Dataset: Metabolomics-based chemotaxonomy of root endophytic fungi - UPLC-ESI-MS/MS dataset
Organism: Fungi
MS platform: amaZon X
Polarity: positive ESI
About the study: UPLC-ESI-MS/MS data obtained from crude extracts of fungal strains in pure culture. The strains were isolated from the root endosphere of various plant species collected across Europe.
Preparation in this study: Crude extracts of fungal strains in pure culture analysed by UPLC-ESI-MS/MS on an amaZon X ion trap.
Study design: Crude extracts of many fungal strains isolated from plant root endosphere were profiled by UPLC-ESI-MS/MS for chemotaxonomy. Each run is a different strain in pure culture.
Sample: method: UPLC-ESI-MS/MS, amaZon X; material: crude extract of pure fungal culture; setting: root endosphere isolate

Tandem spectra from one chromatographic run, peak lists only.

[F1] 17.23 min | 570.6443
177.049[5];
221.075[8];
265.039[6];
283.202[9];
315.115[4];
327.136[5];
371.196[100];
372.179[20];
551.420[4];
552.245[5];
552.446[4];
553.312[96];
554.252[28];
561.285[4]

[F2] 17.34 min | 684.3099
268.990[5];
269.939[3];
324.916[7];
325.976[4];
355.045[26];
356.038[8];
359.036[4];
374.664[3];
393.466[3];
393.781[4];
394.802[4];
429.029[100];
429.990[26];
431.018[8]

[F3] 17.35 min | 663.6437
495.248[25];
496.232[16];
497.235[2];
543.365[2];
551.275[87];
551.763[3];
552.268[35];
607.315[100];
608.321[31];
609.325[2]

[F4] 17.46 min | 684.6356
268.992[4];
284.931[3];
324.931[3];
355.042[23];
356.042[5];
358.953[6];
359.953[5];
362.244[3];
364.015[3];
374.851[3];
394.479[2];
429.025[100];
430.012[33];
431.029[10]

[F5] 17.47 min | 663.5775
495.214[26];
496.240[21];
497.267[4];
543.404[4];
544.290[2];
551.250[84];
552.319[30];
553.322[2];
607.319[100];
607.773[3];
608.273[29]

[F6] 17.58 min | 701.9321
233.029[78];
291.143[50];
309.250[62];
374.274[43];
465.301[42];
475.339[74];
503.262[54];
542.419[46];
588.240[42];
589.344[49];
664.335[42];
683.446[78];
684.339[100];
693.354[52]

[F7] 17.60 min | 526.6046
177.116[4];
221.073[4];
270.249[6];
283.218[9];
309.144[5];
327.172[87];
328.167[18];
458.670[5];
465.396[3];
507.469[7];
508.357[4];
508.581[6];
509.320[100];
510.309[27]

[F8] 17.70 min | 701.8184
233.113[100];
270.805[26];
475.338[26];
503.120[71];
554.702[36];
588.333[34];
656.488[30];
665.341[30];
674.389[58];
679.339[49];
682.336[32];
683.395[44];
684.450[37];
685.359[46]

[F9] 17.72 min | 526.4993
239.263[3];
283.198[7];
308.953[3];
327.171[79];
328.182[14];
376.719[3];
384.828[3];
386.725[5];
388.793[4];
506.587[10];
507.304[8];
508.404[9];
509.300[100];
510.362[22]

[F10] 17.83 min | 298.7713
163.209[45];
170.054[53];
196.116[42];
218.267[51];
241.268[68];
250.853[59];
254.853[100];
274.914[51];
275.866[60];
279.246[85];
280.123[54];
281.023[55];
291.678[53];
298.774[78]

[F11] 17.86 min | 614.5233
221.041[14];
271.252[10];
308.980[9];
309.342[21];
356.962[11];
371.211[13];
397.232[9];
415.235[100];
416.226[41];
592.087[13];
595.089[10];
596.555[31];
597.301[83];
598.379[16]

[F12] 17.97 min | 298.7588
133.163[32];
173.051[31];
177.053[46];
180.074[82];
185.937[33];
195.178[31];
252.241[67];
253.093[43];
256.864[58];
279.175[93];
279.935[100];
280.175[66];
281.230[57];
296.735[35]

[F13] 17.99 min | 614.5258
271.222[7];
309.069[7];
356.099[8];
415.154[100];
467.207[7];
475.428[7];
590.366[7];
593.605[9];
596.497[17];
596.977[15];
597.322[50];
597.456[10];
598.407[16];
605.736[8]

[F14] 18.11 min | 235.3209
119.143[12];
135.120[13];
147.155[11];
157.138[9];
159.194[10];
161.075[14];
173.098[49];
175.109[100];
189.166[33];
191.114[10];
199.140[29];
207.097[18];
215.102[89];
217.097[67]

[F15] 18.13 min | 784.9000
599.439[100];
600.427[20];
600.712[16];
676.273[16];
693.324[17];
737.279[18];
738.535[20];
742.837[17];
749.443[22];
763.440[16];
765.521[23];
766.320[26];
766.724[21];
767.421[17]

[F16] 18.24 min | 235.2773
145.111[9];
147.110[14];
157.095[13];
159.076[8];
161.137[19];
173.066[41];
174.048[11];
175.087[100];
187.121[16];
189.114[29];
199.021[16];
215.144[61];
216.060[8];
217.122[60]

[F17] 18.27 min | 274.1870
143.066[22];
144.112[54];
145.084[15];
195.053[21];
228.866[11];
233.741[13];
242.866[12];
244.890[12];
245.208[20];
246.184[14];
250.885[12];
253.295[11];
255.191[12];
256.176[100]

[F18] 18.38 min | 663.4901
495.237[40];
496.313[19];
515.679[11];
543.390[100];
544.322[38];
545.426[11];
549.071[10];
551.237[64];
552.242[42];
564.666[9];
607.289[89];
608.340[50];
608.927[9];
623.640[9]

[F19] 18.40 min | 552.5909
361.872[100];
362.916[12];
471.154[11];
490.710[14];
490.992[12];
491.248[19];
491.659[14];
492.300[31];
492.679[15];
493.030[15];
494.208[13];
523.015[10];
523.661[18];
533.034[13]

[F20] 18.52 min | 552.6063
359.869[12];
361.875[100];
362.874[13];
491.389[19];
491.905[14];
492.217[10];
493.654[17];
494.268[15];
494.901[18];
499.884[9];
523.132[12];
523.734[15];
524.148[12];
527.847[9]

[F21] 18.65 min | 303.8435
242.134[2];
244.145[3];
260.787[3];
275.016[3];
275.901[3];
276.699[4];
278.770[17];
279.849[8];
280.799[100];
281.779[15];
282.159[4];
282.805[9];
284.112[3];
286.940[3]

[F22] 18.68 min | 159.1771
112.898[22];
114.047[5];
114.985[21];
132.005[17];
135.864[4];
139.989[26];
141.906[100];
149.022[79];
149.955[44];
154.803[18]

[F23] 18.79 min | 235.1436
123.165[9];
145.144[10];
147.124[9];
157.119[11];
161.087[15];
173.126[55];
174.063[10];
175.090[100];
176.103[8];
187.105[8];
189.135[27];
199.128[24];
215.113[52];
217.151[67]

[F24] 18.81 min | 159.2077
107.907[35];
112.022[16];
112.959[20];
115.009[100];
128.928[17];
139.898[18];
140.959[37];
141.986[94];
149.915[21]

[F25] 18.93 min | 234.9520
145.176[7];
159.078[8];
161.083[14];
171.020[7];
173.104[48];
174.117[8];
175.112[100];
176.104[8];
187.141[9];
189.167[21];
199.152[11];
215.109[59];
216.137[10];
217.104[38]

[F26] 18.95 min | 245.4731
119.085[18];
123.122[15];
159.143[15];
172.048[17];
173.002[100];
175.069[22];
185.078[19];
188.071[19];
199.081[20];
209.101[21];
217.087[70];
226.133[25];
227.026[15];
229.011[19]

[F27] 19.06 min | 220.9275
111.046[16];
125.021[20];
145.053[7];
159.147[6];
176.991[14];
190.896[3];
192.053[9];
200.954[100];
201.861[9];
202.200[11];
203.131[23];
203.865[3];
218.857[9];
219.122[6]

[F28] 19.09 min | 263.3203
135.121[24];
143.073[23];
157.071[41];
177.034[29];
189.043[41];
199.136[60];
201.062[20];
207.050[29];
209.242[19];
217.137[24];
220.047[19];
227.132[44];
234.964[24];
245.114[100]

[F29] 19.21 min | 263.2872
159.044[18];
177.173[38];
189.055[22];
195.067[16];
199.133[51];
201.096[17];
203.078[15];
209.079[20];
215.054[15];
217.131[35];
227.072[75];
235.126[24];
245.064[100];
246.083[19]

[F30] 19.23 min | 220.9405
111.099[23];
122.119[19];
135.022[10];
145.022[11];
147.053[11];
172.897[23];
177.209[26];
190.961[18];
199.210[25];
200.116[12];
201.015[100];
202.021[25];
202.175[11];
203.837[19]

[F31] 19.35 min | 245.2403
143.173[16];
159.098[19];
171.078[22];
172.930[22];
175.113[24];
185.134[34];
199.146[37];
201.131[14];
202.991[21];
209.107[32];
215.027[19];
217.083[40];
225.066[16];
227.133[100]

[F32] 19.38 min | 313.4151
109.076[81];
123.114[40];
151.159[48];
165.209[28];
173.147[42];
203.052[26];
239.063[56];
257.173[100];
257.321[25];
258.272[85];
267.222[49];
285.087[29];
286.048[27];
308.241[56]

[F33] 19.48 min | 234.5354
111.086[7];
119.043[7];
145.053[3];
155.959[5];
163.053[5];
173.095[80];
173.978[4];
175.051[100];
176.130[18];
187.129[26];
189.023[5];
190.936[5];
215.107[61];
216.058[4]
